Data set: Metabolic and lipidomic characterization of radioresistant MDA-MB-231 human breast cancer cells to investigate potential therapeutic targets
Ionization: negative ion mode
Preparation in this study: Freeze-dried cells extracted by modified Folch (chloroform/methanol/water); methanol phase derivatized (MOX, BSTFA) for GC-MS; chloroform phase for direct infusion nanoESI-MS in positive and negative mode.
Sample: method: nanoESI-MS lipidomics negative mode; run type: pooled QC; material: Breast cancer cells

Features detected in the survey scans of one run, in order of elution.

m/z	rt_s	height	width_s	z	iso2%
746.6	42	2.5e3	3	-	-
484.2	42	2.2e3	6	-	-
748.6	42	4.9e3	5	1	-
538.4	42	4.4e3	1	-	-
566.9	42	4.2e3	2	-	-
632.4	42	3.2e3	6	-	-
577.1	42	3.0e3	9	-	-
612.1	42	5.8e3	12	-	-
539.3	42	5.6e3	1	-	-
592.1	42	5.0e3	14	-	-
607.6	42	4.5e3	6	-	-
1038.5	42	2.9e3	11	-	-
533.1	42	2.4e3	5	-	-
634.8	42	2.4e3	11	-	-
631.8	42	2.3e3	6	-	-
612.9	42	4.5e3	15	-	-
613.9	42	3.6e3	16	-	-
591.2	42	3.1e3	6	-	-
804.5	42	2.4e3	7	-	-
764.3	42	2.4e3	3	-	-
600.8	42	2.2e3	3	-	-
809.2	42	4.1e3	3	-	-
509.3	42	4.0e3	3	-	-
776.5	42	2.5e3	3	-	-
862.7	42	2.3e3	6	-	-
508.3	42	2.2e3	7	-	-
838.4	42	2.2e3	9	-	-
559.3	42	5.7e3	1	-	-
719.6	42	3.7e3	4	-	-
569.1	42	2.7e3	6	-	-
581.6	42	2.5e3	6	-	-
1061.6	42	2.3e3	14	-	-
808.4	42	4.9e3	4	-	-
1040.4	42	3.5e3	10	-	-
579.6	42	2.8e3	6	-	-
716.5	42	2.6e3	5	-	-
549.3	42	2.4e3	10	-	-
773.6	42	2.4e3	4	-	-
758.0	43	3.8e3	12	-	-
617.0	43	3.3e3	6	-	-
1066.7	43	3.1e3	10	-	-
819.4	43	3.1e3	2	-	-
1065.3	43	2.9e3	1	-	-
557.9	43	2.7e3	1	-	-
626.3	43	2.6e3	7	-	-
863.6	43	4.1e3	4	1	-
591.8	43	3.4e3	3	-	-
613.6	43	2.9e3	2	-	-
837.5	43	2.8e3	8	-	-
634.0	43	2.5e3	10	-	-
540.3	43	3.2e3	6	-	-
509.9	43	2.8e3	1	-	-
512.1	43	2.8e3	4	-	-
599.3	43	2.4e3	8	-	-
620.1	43	2.3e3	8	-	-
552.1	43	3.8e3	7	-	-
567.8	43	3.6e3	1	-	-
550.0	43	3.5e3	4	-	-
615.1	43	3.0e3	1	-	-
1064.9	43	2.9e3	3	-	-
746.6	43	2.7e3	2	-	-
791.6	43	2.2e3	1	-	-
538.3	43	5.0e3	2	-	-
567.1	43	4.2e3	11	-	-
718.7	43	3.7e3	2	-	-
615.6	43	3.6e3	3	-	-
762.5	43	3.4e3	5	-	-
533.1	43	2.6e3	5	-	-
637.0	43	2.2e3	1	1	-
600.1	43	3.5e3	12	-	-
616.7	43	3.2e3	6	-	-
510.1	43	3.1e3	7	-	-
635.5	43	2.2e3	3	-	-
634.9	43	2.2e3	12	-	-
887.7	43	4.6e3	1	-	-
557.0	43	4.1e3	15	-	-
590.3	43	3.6e3	3	-	-
615.1	43	3.0e3	7	-	-
1068.6	43	2.8e3	4	1	-
721.8	43	2.2e3	2	-	-
578.0	44	5.8e3	5	-	-
886.8	44	4.6e3	2	-	-
591.0	44	3.1e3	9	-	-
626.1	44	2.6e3	12	-	-
582.3	44	5.8e3	3	-	-
790.4	44	4.7e3	4	-	-
889.5	44	3.1e3	6	-	-
746.4	44	2.6e3	5	-	-
507.4	44	2.4e3	1	-	-
783.3	44	2.3e3	10	-	-
1088.7	44	2.2e3	8	-	-
606.7	44	4.4e3	7	-	-
836.5	44	3.5e3	3	-	-
792.4	44	3.3e3	4	-	-
577.5	44	3.1e3	3	-	-
750.6	44	2.8e3	5	-	-
812.4	44	2.8e3	4	-	-
766.6	44	2.7e3	5	-	-
609.2	44	5.9e3	3	-	-
534.5	44	5.2e3	2	-	-
886.6	44	5.0e3	5	-	-
861.6	44	3.7e3	6	-	-
810.5	44	3.7e3	2	-	-
776.6	44	2.9e3	5	1	-
567.7	44	2.7e3	1	-	-
511.6	44	2.4e3	3	-	-
820.3	44	2.3e3	4	-	-
637.5	44	2.2e3	1	-	-
566.9	44	4.5e3	17	-	-
557.0	44	4.1e3	16	-	-
791.4	44	2.7e3	5	-	-
834.9	44	2.4e3	3	-	-
622.2	44	2.3e3	3	-	-
745.6	44	2.2e3	15	-	-
582.9	44	5.8e3	4	-	-
888.5	44	3.6e3	4	-	-
533.0	44	2.4e3	8	-	-
484.2	44	2.3e3	3	-	-
538.5	44	4.1e3	5	-	-
632.2	44	3.3e3	8	-	-
1067.6	44	2.9e3	23	1	-
1064.8	44	2.7e3	10	-	-
758.9	44	2.7e3	3	-	-
598.2	44	2.7e3	6	-	-
773.6	44	2.7e3	9	-	-
540.3	44	2.6e3	3	-	-
581.5	44	2.5e3	3	-	-
718.3	44	2.5e3	2	-	-
648.2	44	2.4e3	3	-	-
775.6	45	3.9e3	6	-	-
509.5	45	3.7e3	1	-	-
559.8	45	3.3e3	1	-	-
590.1	45	5.1e3	6	-	-
537.9	45	4.8e3	3	-	-
833.4	45	2.6e3	6	-	-
1088.7	45	2.3e3	3	-	-
835.5	45	4.1e3	5	-	-
805.7	45	3.3e3	13	-	-
1065.9	45	3.2e3	4	-	-
588.8	45	2.9e3	3	-	-
774.6	45	2.9e3	6	-	-
587.8	45	4.4e3	6	-	-
560.2	45	4.4e3	10	-	-
560.3	45	4.1e3	8	-	-
550.1	45	3.8e3	6	-	-
558.0	45	3.7e3	2	-	-
576.1	45	3.6e3	4	-	-
819.4	45	3.3e3	6	-	-
1062.0	45	2.7e3	15	-	-
865.6	45	2.4e3	7	1	-
1062.3	45	2.2e3	8	1	-
607.0	45	4.6e3	4	-	-
719.6	45	3.2e3	3	1	-
831.7	45	2.8e3	3	-	-
1037.9	45	2.6e3	10	-	-
1069.6	45	2.5e3	15	-	-
558.2	45	4.4e3	4	-	-
624.0	45	2.4e3	9	-	-
809.9	45	4.0e3	20	1	-
534.3	45	4.0e3	2	-	-
599.7	45	2.9e3	1	-	-
614.9	45	2.8e3	3	-	-
775.4	45	2.7e3	3	-	-
1013.4	45	2.4e3	1	-	-
548.1	45	2.3e3	11	-	-
764.4	45	2.2e3	3	-	-
886.6	45	5.7e3	6	-	-
616.0	45	5.7e3	9	-	-
632.1	45	3.2e3	7	-	-
750.5	45	3.1e3	4	-	-
1040.4	45	3.0e3	6	-	-
1062.0	45	2.7e3	7	-	-
549.2	45	2.3e3	2	-	-
539.1	46	4.9e3	7	-	-
809.4	46	3.4e3	3	-	-
844.4	46	2.7e3	8	1	-
790.8	46	2.6e3	1	-	-
716.6	46	2.3e3	6	-	-
610.2	46	5.9e3	1	-	-
718.5	46	4.7e3	10	-	-
567.4	46	3.6e3	4	-	-
630.9	46	3.0e3	8	-	-
632.8	46	2.3e3	2	-	-
887.7	46	5.2e3	2	-	-
818.5	46	4.6e3	5	-	-
576.0	46	3.9e3	5	-	-
836.5	46	3.5e3	2	-	-
641.2	46	3.0e3	4	-	-
766.5	46	2.7e3	4	-	-
1065.3	46	2.5e3	1	-	-
1014.5	46	2.4e3	10	-	-
820.4	46	2.4e3	3	-	-
626.1	46	2.3e3	1	-	-
1013.8	46	2.2e3	3	1	-
578.1	46	5.4e3	7	-	-
861.5	46	3.3e3	7	-	-
886.2	46	3.1e3	1	-	-
832.3	46	2.9e3	8	-	-
775.6	46	2.9e3	6	-	-
883.6	46	2.7e3	5	-	-
889.6	46	2.5e3	4	-	-
1085.9	46	2.4e3	8	-	-
757.4	46	2.3e3	2	-	-
808.1	46	6.0e3	6	-	-
606.8	46	4.4e3	3	-	-
834.6	46	3.7e3	2	-	-
617.0	46	3.1e3	7	-	-
1012.5	46	2.5e3	10	-	-
601.0	46	2.2e3	8	-	-
617.1	46	3.1e3	9	-	-
831.5	46	3.1e3	22	-	-
600.3	46	2.7e3	2	-	-
642.2	46	2.5e3	4	-	-
790.2	46	4.6e3	4	-	-
534.2	46	4.5e3	6	-	-
511.1	46	4.5e3	7	-	-
557.0	46	4.4e3	8	-	-
569.2	46	4.2e3	6	-	-
557.8	46	3.2e3	4	-	-
783.5	46	2.6e3	5	-	-
508.6	46	2.5e3	1	-	-
590.0	47	4.3e3	3	-	-
640.1	47	3.5e3	7	-	-
844.4	47	2.9e3	8	-	-
1064.8	47	2.9e3	16	-	-
583.2	47	5.7e3	3	-	-
611.9	47	5.2e3	2	-	-
511.1	47	5.0e3	8	-	-
748.6	47	4.6e3	6	-	-
615.2	47	3.8e3	3	-	-
644.3	47	2.5e3	2	-	-
548.9	47	2.3e3	5	-	-
863.6	47	5.5e3	7	1	-
588.3	47	3.6e3	4	-	-
539.7	47	3.3e3	8	-	-
790.8	47	3.0e3	2	-	-
633.1	47	2.6e3	2	-	-
804.4	47	2.6e3	7	-	-
634.7	47	2.4e3	7	-	-
1058.4	47	2.3e3	6	-	-
608.4	47	5.8e3	4	-	-
538.1	47	5.0e3	13	-	-
613.0	47	4.7e3	11	-	-
613.3	47	4.4e3	10	-	-
836.5	47	4.1e3	5	-	-
577.1	47	3.2e3	4	-	-
1069.4	47	2.6e3	7	-	-
580.2	47	4.2e3	11	-	-
835.6	47	4.0e3	6	-	-
593.1	47	3.0e3	5	-	-
588.0	47	4.9e3	20	-	-
599.1	47	3.0e3	2	-	-
633.6	47	2.6e3	3	-	-
639.7	47	2.4e3	1	-	-
742.5	47	2.2e3	2	-	-
790.4	47	4.9e3	11	-	-
552.2	47	3.2e3	8	-	-
512.3	47	2.5e3	7	-	-
617.6	47	2.4e3	4	-	-
619.0	47	2.4e3	3	-	-
1014.4	47	2.4e3	1	1	-
721.5	47	2.2e3	2	-	-
614.0	48	3.6e3	9	-	-
833.6	48	2.9e3	8	-	-
578.1	48	5.4e3	5	-	-
551.2	48	3.6e3	7	-	-
804.4	48	2.8e3	8	-	-
832.5	48	2.7e3	11	-	-
537.9	48	4.5e3	4	-	-
508.6	48	2.9e3	3	-	-
792.5	48	2.2e3	5	1	-
816.4	48	3.5e3	6	-	-
1067.4	48	3.1e3	4	-	-
749.5	48	2.7e3	6	-	-
764.5	48	2.6e3	6	-	-
1037.6	48	2.5e3	4	-	-
619.2	48	2.3e3	1	-	-
744.5	48	2.2e3	9	-	-
589.0	48	3.6e3	11	-	-
589.3	48	3.2e3	3	-	-
818.1	48	3.1e3	2	-	-
1064.5	48	2.9e3	8	1	-
592.6	48	2.4e3	1	-	-
1032.8	48	2.4e3	1	-	-
601.3	48	2.2e3	2	-	-
540.0	48	3.7e3	7	-	-
784.0	48	3.6e3	17	-	-
551.7	48	3.4e3	3	-	-
1068.0	48	3.2e3	19	-	-
883.6	48	2.6e3	8	-	-
1060.1	48	2.5e3	2	-	-
718.6	48	5.2e3	10	1	-
784.2	48	4.0e3	12	-	-
888.6	48	3.7e3	2	1	-
716.5	48	2.3e3	9	1	-
613.0	48	4.4e3	2	-	-
861.5	48	4.0e3	3	-	-
614.3	48	3.8e3	4	-	-
598.0	48	3.7e3	1	-	-
806.4	48	3.5e3	13	-	-
721.5	48	2.5e3	4	-	-
846.5	48	2.4e3	8	-	-
1058.6	48	2.4e3	2	1	-
836.2	48	2.3e3	3	-	-
1086.7	48	2.3e3	1	1	-
625.9	48	2.3e3	2	-	-
577.7	49	3.7e3	1	-	-
558.0	49	3.6e3	5	-	-
589.9	49	3.6e3	2	-	-
762.6	49	2.5e3	1	-	-
507.1	49	2.4e3	9	-	-
1062.3	49	2.3e3	14	-	-
593.5	49	5.5e3	2	-	-
911.6	49	2.3e3	2	-	-
593.1	49	3.4e3	6	-	-
598.0	49	3.3e3	11	-	-
838.5	49	2.6e3	5	1	-
764.5	49	2.4e3	3	-	-
837.8	49	2.4e3	4	-	-
863.6	49	5.3e3	3	-	-
1068.2	49	2.7e3	5	-	-
1038.2	49	2.6e3	7	-	-
1041.1	49	2.3e3	5	-	-
859.5	49	2.3e3	4	-	-
744.6	49	2.2e3	9	-	-
818.5	49	4.7e3	2	-	-
550.0	49	3.9e3	9	-	-
576.0	49	3.8e3	5	-	-
632.6	49	3.7e3	18	-	-
746.5	49	2.6e3	5	-	-
582.4	49	5.5e3	11	-	-
550.2	49	3.7e3	10	-	-
600.0	49	3.6e3	14	-	-
810.0	49	3.3e3	4	-	-
579.3	49	2.9e3	7	-	-
548.9	49	2.8e3	4	-	-
1063.0	49	2.7e3	18	1	-
837.5	49	2.2e3	10	-	-
830.5	49	2.2e3	12	-	-
778.4	49	2.2e3	7	-	-
785.2	49	5.3e3	5	-	-
1065.1	49	3.2e3	26	-	-
806.4	49	3.1e3	2	-	-
533.7	49	2.8e3	4	-	-
766.5	49	2.4e3	8	-	-
811.6	49	2.3e3	6	-	-
1088.3	49	2.2e3	10	-	-
595.3	49	5.9e3	10	-	-
606.8	49	4.9e3	13	-	-
567.2	49	4.6e3	4	-	-
819.4	49	3.3e3	6	-	-
510.3	49	2.8e3	2	-	-
539.6	49	2.6e3	1	-	-
746.7	49	2.4e3	1	-	-
1030.8	49	2.3e3	5	-	-
845.3	49	2.2e3	3	-	-
609.6	50	3.6e3	2	-	-
540.1	50	3.5e3	7	-	-
552.2	50	3.1e3	3	-	-
750.6	50	3.0e3	4	-	-
791.4	50	2.7e3	6	-	-
793.4	50	2.3e3	4	-	-
773.5	50	2.2e3	8	-	-
831.4	50	3.4e3	5	-	-
568.0	50	5.3e3	9	-	-
758.2	50	4.9e3	9	-	-
551.0	50	3.3e3	9	-	-
775.5	50	3.1e3	4	-	-
836.7	50	3.1e3	2	-	-
532.9	50	2.9e3	4	-	-
1041.6	50	2.6e3	7	-	-
608.6	50	4.4e3	2	-	-
835.2	50	3.0e3	3	-	-
640.0	50	2.6e3	7	-	-
776.5	50	2.6e3	5	-	-
721.7	50	2.5e3	1	-	-
557.7	50	2.3e3	3	-	-
549.8	50	2.3e3	2	-	-
820.4	50	2.3e3	9	-	-
606.9	50	5.1e3	15	-	-
539.4	50	4.5e3	1	-	-
757.8	50	3.3e3	1	-	-
624.0	50	2.4e3	10	-	-
568.8	50	2.3e3	2	-	-
592.2	51	4.9e3	13	-	-
809.0	51	3.8e3	5	-	-
784.8	51	3.7e3	6	-	-
1039.5	51	2.5e3	6	-	-
818.4	51	5.4e3	6	-	-
616.3	51	4.9e3	2	-	-
630.7	51	3.1e3	20	-	-
551.3	51	2.9e3	1	-	-
615.1	51	2.8e3	10	-	-
553.2	51	2.2e3	5	-	-
590.2	51	4.2e3	7	-	-
583.5	51	3.9e3	1	-	-
569.3	51	2.7e3	6	-	-
626.2	51	2.7e3	7	-	-
578.3	51	4.6e3	4	-	-
557.0	51	4.5e3	9	-	-
